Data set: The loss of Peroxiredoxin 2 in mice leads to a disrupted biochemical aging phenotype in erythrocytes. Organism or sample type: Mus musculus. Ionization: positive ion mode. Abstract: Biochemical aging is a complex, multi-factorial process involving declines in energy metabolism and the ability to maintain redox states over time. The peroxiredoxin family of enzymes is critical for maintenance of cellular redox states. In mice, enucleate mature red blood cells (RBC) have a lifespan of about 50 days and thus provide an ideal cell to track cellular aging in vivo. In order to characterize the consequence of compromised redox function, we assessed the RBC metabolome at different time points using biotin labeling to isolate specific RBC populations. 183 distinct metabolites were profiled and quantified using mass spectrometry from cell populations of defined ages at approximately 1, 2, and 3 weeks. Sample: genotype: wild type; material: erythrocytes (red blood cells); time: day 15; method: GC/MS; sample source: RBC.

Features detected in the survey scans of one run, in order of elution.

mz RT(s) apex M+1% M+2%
149.5 863 5.9e4 - -
131.1 863 7.1e4 - -
315.1 864 1.5e5 25 -
169.2 864 1.1e5 - -
206.2 864 2.8e5 - -
146.1 864 1.0e5 - -
343.3 864 9.3e4 - -
355.4 864 7.1e4 - -
97.1 864 6.1e4 - -
222.2 864 6.0e4 - -
191.3 865 1.9e5 - -
269.1 865 7.7e4 - -
132.2 865 8.2e4 - -
146.5 865 1.7e5 - -
253.1 865 7.2e4 - -
204.1 865 6.9e4 - -
431.3 866 9.9e4 - -
93.1 866 9.3e4 - -
177.1 866 8.7e4 - -
210.0 866 8.2e4 - -
428.8 866 8.0e4 - -
95.1 866 6.9e4 - -
299.0 866 1.1e5 - -
354.7 866 7.2e4 - -
189.3 866 6.8e4 - -
430.3 867 6.9e4 - -
251.2 867 5.9e4 - -
56.3 867 6.2e4 - -
326.1 867 7.7e4 - -
248.7 867 6.0e4 - -
148.1 867 1.4e5 - -
327.0 867 1.4e5 - -
177.2 867 9.9e4 - -
253.1 868 6.6e4 - -
131.1 868 8.3e4 - -
149.0 868 8.1e4 - -
249.1 868 7.5e4 - -
194.1 868 6.4e4 - -
78.1 868 6.4e4 - -
266.7 869 1.1e5 - -
164.9 869 7.6e4 - -
340.4 869 9.0e4 - -
204.5 869 6.2e4 - -
76.6 869 6.7e4 - -
355.9 869 6.4e4 - -
72.2 869 1.7e5 - -
205.7 869 1.1e5 - -
342.6 870 1.1e5 - -
176.9 870 1.1e5 - -
103.1 870 8.1e4 - -
283.1 870 1.6e5 - -
192.1 870 1.1e5 - -
176.6 870 8.5e4 - -
190.3 870 8.1e4 - -
325.4 871 6.9e4 - -
401.1 871 6.8e4 - -
149.2 871 6.4e4 - -
222.1 871 6.1e4 - -
69.2 871 7.0e4 - -
239.1 871 6.0e4 - -
95.2 871 1.0e5 - -
129.1 871 8.0e4 - -
164.3 871 6.0e4 - -
59.1 871 1.1e5 - -
162.9 871 7.2e4 - -
326.2 872 9.5e4 - -
415.1 872 8.3e4 - -
96.9 872 9.0e4 - -
57.0 872 7.0e4 - -
266.2 872 1.0e5 - -
280.7 872 2.8e5 - -
326.9 872 9.2e4 - -
119.1 872 8.3e4 - -
253.1 873 6.2e4 - -
430.1 873 7.2e4 - -
342.1 873 1.5e5 - -
268.1 873 8.3e4 - -
194.2 873 6.0e4 - -
264.6 873 6.0e4 - -
399.0 874 7.9e4 - -
95.4 874 6.8e4 - -
69.1 874 6.1e4 - -
265.1 874 1.1e5 - -
429.2 875 1.4e5 - -
72.1 875 1.2e5 - -
279.3 875 1.0e5 - -
357.2 875 6.0e4 - -
146.3 875 8.3e4 - -
284.1 875 7.5e4 - -
220.7 875 9.3e4 - -
197.2 875 6.3e4 - -
343.0 876 1.0e5 - -
248.8 876 7.5e4 - -
299.2 876 1.5e5 - -
210.1 876 9.0e4 - -
222.2 876 6.2e4 - -
280.3 877 9.8e4 - -
428.9 877 8.2e4 - -
415.0 877 6.5e4 - -
192.4 877 8.0e4 - -
190.6 877 1.8e5 - -
105.0 877 6.4e4 - -
211.2 877 5.9e4 - -
340.5 877 1.1e5 - -
327.1 878 1.7e5 - -
129.1 878 9.2e4 - -
429.5 878 7.7e4 - -
130.6 878 7.2e4 - -
204.5 879 1.3e5 - -
264.7 879 7.2e4 - -
119.1 879 2.0e5 - -
268.2 879 8.0e4 - -
118.0 879 7.1e4 - -
223.1 879 6.0e4 - -
131.2 879 8.1e4 - -
118.5 879 7.2e4 - -
135.3 879 6.6e4 - -
193.1 879 2.1e5 - -
415.1 879 8.7e4 - -
266.2 879 5.9e4 - -
430.2 880 9.5e4 35 -
103.1 881 6.0e4 - -
235.0 882 1.4e5 - -
357.8 882 1.3e5 - -
356.4 883 1.7e5 - -
280.5 883 1.4e5 - -
290.5 883 7.8e4 - -
317.4 883 7.2e4 - -
279.8 883 6.7e4 - -
304.3 883 6.4e4 - -
86.2 883 2.6e5 - -
343.1 883 2.6e5 - -
140.1 883 2.3e5 - -
114.2 883 1.9e5 - -
315.2 883 1.5e5 - -
344.3 883 1.4e5 - -
289.4 883 1.4e5 - -
236.2 883 1.1e5 - -
266.5 883 9.4e4 - -
448.4 883 8.8e4 - -
66.2 883 2.2e5 - -
60.1 883 1.9e5 - -
272.3 883 1.6e5 - -
363.0 883 1.4e5 - -
321.3 883 1.2e5 - -
447.5 883 8.2e4 - -
296.1 883 7.6e4 - -
416.5 883 7.5e4 - -
337.4 883 6.0e4 - -
180.2 883 2.8e5 - -
235.3 883 2.7e5 - -
287.4 883 2.5e5 - -
442.9 883 2.5e5 - -
244.4 883 2.5e5 - -
312.3 883 2.3e5 - -
456.4 883 2.3e5 - -
303.4 883 2.2e5 - -
100.2 883 2.2e5 - -
258.3 883 2.1e5 - -
323.8 883 2.1e5 - -
240.2 883 2.0e5 - -
345.4 883 2.0e5 29 20
429.1 883 1.6e5 - -
415.2 883 1.5e5 - -
298.2 883 1.4e5 - -
430.3 883 1.3e5 - -
288.4 883 1.3e5 - -
454.7 883 1.1e5 - -
323.0 883 1.1e5 - -
441.3 883 9.3e4 - -
224.2 883 9.2e4 - -
348.0 883 8.8e4 - -
88.3 883 8.6e4 - -
238.4 883 8.4e4 - -
318.2 883 8.1e4 - -
401.2 883 7.9e4 - -
270.9 883 7.6e4 - -
319.0 883 7.5e4 - -
455.4 883 7.4e4 - -
320.9 883 6.4e4 - -
417.1 883 6.1e4 - -
253.2 884 2.7e5 - -
210.2 884 2.5e5 - -
271.4 884 2.2e5 - -
267.2 884 2.2e5 - -
285.3 884 2.1e5 - -
239.2 884 2.1e5 - -
363.9 884 2.1e5 - -
102.2 884 2.1e5 - -
429.4 884 1.9e5 - -
250.1 884 1.9e5 - -
242.3 884 1.9e5 - -
364.7 884 1.9e5 - -
297.3 884 1.9e5 - -
87.1 884 1.8e5 - -
226.2 884 1.8e5 - -
225.3 884 1.8e5 - -
269.3 884 1.7e5 - -
88.0 884 1.5e5 - -
251.1 884 1.4e5 - -
322.2 884 1.4e5 - -
317.1 884 1.3e5 - -
349.6 884 1.3e5 - -
270.3 884 1.3e5 - -
416.2 884 1.2e5 - -
316.3 884 1.1e5 - -
338.5 884 1.1e5 - -
286.2 884 1.1e5 - -
252.1 884 1.1e5 - -
52.2 884 9.3e4 - -
310.5 884 9.1e4 - -
431.3 884 8.3e4 - -
451.4 884 8.1e4 - -
402.3 884 6.4e4 - -
308.9 884 6.2e4 - -
425.2 884 5.9e4 - -
340.0 884 2.2e5 - -
300.9 884 1.6e5 - -
237.2 884 9.0e4 - -
400.9 884 8.2e4 - -
314.7 885 5.9e4 - -
415.1 885 1.1e5 - -
247.0 886 7.1e4 - -
268.1 886 8.5e4 - -
295.2 886 7.3e4 - -
94.5 886 7.4e4 - -
87.2 887 8.2e4 - -
369.4 887 7.3e4 - -
429.9 887 6.5e4 - -
86.6 887 6.0e4 - -
205.9 887 2.0e5 - -
72.3 887 1.8e5 - -
284.1 887 7.3e4 - -
353.4 888 7.6e4 - -
121.3 888 6.6e4 - -
91.2 888 8.2e4 - -
97.1 888 9.5e4 - -
210.1 888 6.5e4 - -
204.1 889 9.0e4 - -
179.2 889 6.0e4 - -
249.1 889 9.6e4 - -
430.2 889 1.1e5 - -
220.8 889 9.6e4 - -
329.4 890 1.1e5 - -
127.1 890 6.9e4 - -
266.8 890 1.6e5 - -
93.1 890 8.9e4 - -
203.2 890 6.6e4 - -
431.2 890 6.1e4 - -
134.9 891 8.7e4 - -
54.6 891 7.5e4 - -
134.0 891 8.1e4 - -
280.1 891 1.1e5 - -
280.6 891 2.6e5 - -
340.0 891 7.2e4 - -
195.1 891 6.2e4 - -
415.2 892 9.2e4 - -
429.9 892 6.3e4 - -
205.0 893 1.2e5 - -
97.2 893 7.9e4 - -
284.1 893 6.0e4 - -
356.2 893 9.3e4 - -
222.2 893 8.7e4 - -
401.1 893 7.0e4 34 -
176.9 893 9.8e4 - -
340.3 893 8.3e4 - -
204.6 893 1.1e5 - -
103.0 893 6.6e4 - -
131.3 893 6.5e4 - -
81.1 894 6.6e4 - -
251.1 894 7.8e4 - -
94.9 894 7.4e4 - -
457.4 894 6.1e4 - -
146.7 894 2.4e5 - -
253.2 894 7.5e4 - -
194.2 894 6.1e4 - -
72.1 895 1.4e5 - -
134.0 895 9.6e4 - -
429.1 895 1.5e5 - -
146.1 895 1.2e5 - -
326.1 895 1.1e5 - -
282.9 896 1.3e5 - -
177.1 896 1.0e5 - -
87.2 896 6.0e4 - -
326.4 896 8.3e4 - -
117.2 896 8.2e4 - -
205.0 896 9.1e4 - -
211.2 896 7.2e4 - -
210.2 896 7.0e4 - -
266.6 896 6.8e4 - -
253.1 896 6.1e4 - -
269.1 897 7.4e4 - -
355.1 897 1.5e5 - -
203.1 897 6.4e4 - -
431.1 897 6.1e4 - -
279.3 897 7.4e4 - -
197.2 897 5.9e4 - -
325.1 897 1.9e5 - -
359.2 898 6.6e4 24 -
265.1 898 1.4e5 - -
134.1 898 7.9e4 - -
220.6 898 9.3e4 - -
163.0 898 6.7e4 - -
125.2 898 7.2e4 - -
102.7 898 6.2e4 - -
219.2 899 7.3e4 - -
357.1 899 6.3e4 - -
190.3 899 1.1e5 - -
354.9 899 1.0e5 - -
80.9 899 8.4e4 - -
268.2 899 8.4e4 - -
211.2 899 6.0e4 - -
382.8 899 6.0e4 - -
129.0 900 2.8e5 - -
55.1 900 1.3e5 - -
119.0 900 1.3e5 - -
95.1 900 1.2e5 - -
107.1 900 9.4e4 - -
145.3 900 9.3e4 - -
93.1 900 8.7e4 - -
344.5 900 8.1e4 - -
91.1 900 7.7e4 - -
123.2 900 7.5e4 - -
295.2 900 6.8e4 - -
255.3 900 6.4e4 - -
266.5 900 6.3e4 - -
161.2 900 6.0e4 - -
343.1 900 1.8e5 - -
129.3 900 1.7e5 - -
97.0 900 1.3e5 - -
57.1 900 1.1e5 - -
117.0 900 9.5e4 - -
382.5 900 8.4e4 - -
71.2 900 8.4e4 - -
67.1 900 8.3e4 - -
85.1 900 7.9e4 - -
121.0 900 7.7e4 - -
69.1 900 7.6e4 - -
145.0 900 7.1e4 - -
143.2 900 6.5e4 - -
130.1 900 6.1e4 - -
261.3 900 6.1e4 - -
206.0 900 2.4e5 - -
131.1 900 1.4e5 - -
81.2 900 1.1e5 - -
239.1 900 6.0e4 - -
280.6 900 2.4e5 - -
146.2 900 1.2e5 - -
196.9 900 7.5e4 - -
355.2 901 1.9e5 - -
205.2 901 1.5e5 - -
342.8 901 1.2e5 - -
324.5 901 9.0e4 - -
340.3 901 9.0e4 - -
195.1 901 6.3e4 - -
299.2 901 6.1e4 - -
95.4 902 9.9e4 - -
204.6 902 9.9e4 - -
266.2 902 7.0e4 - -
430.1 902 1.1e5 - -
328.1 902 6.5e4 - -
179.2 902 6.5e4 - -
220.3 902 5.9e4 - -
197.1 903 8.4e4 - -
190.1 903 7.1e4 - -
284.2 903 6.1e4 - -
80.9 903 8.5e4 - -
313.2 903 7.5e4 - -
355.7 903 6.3e4 - -
205.5 903 1.5e5 - -
145.1 903 8.9e4 - -
249.0 904 9.6e4 - -
269.1 904 8.2e4 - -
204.1 904 6.9e4 - -
280.1 904 1.1e5 - -
267.4 904 1.0e5 - -
79.0 904 5.9e4 - -
279.5 904 8.5e4 - -
134.2 904 7.3e4 - -
205.1 904 1.9e5 - -
329.3 905 6.8e4 - -
146.5 905 2.1e5 - -
119.1 905 9.2e4 - -
503.1 905 6.0e4 - -
88.4 905 6.7e4 - -
193.7 905 6.1e4 - -
431.0 905 6.0e4 - -
204.6 905 9.6e4 - -
324.5 905 7.2e4 - -
222.2 905 7.0e4 - -
135.1 906 1.3e5 - -
428.8 906 1.0e5 - -
97.0 906 7.8e4 - -
266.1 906 6.9e4 - -
280.5 906 1.6e5 - -
220.3 906 6.8e4 - -
103.0 907 9.7e4 - -
194.1 907 6.5e4 - -
431.4 907 6.1e4 - -
357.2 907 5.9e4 - -
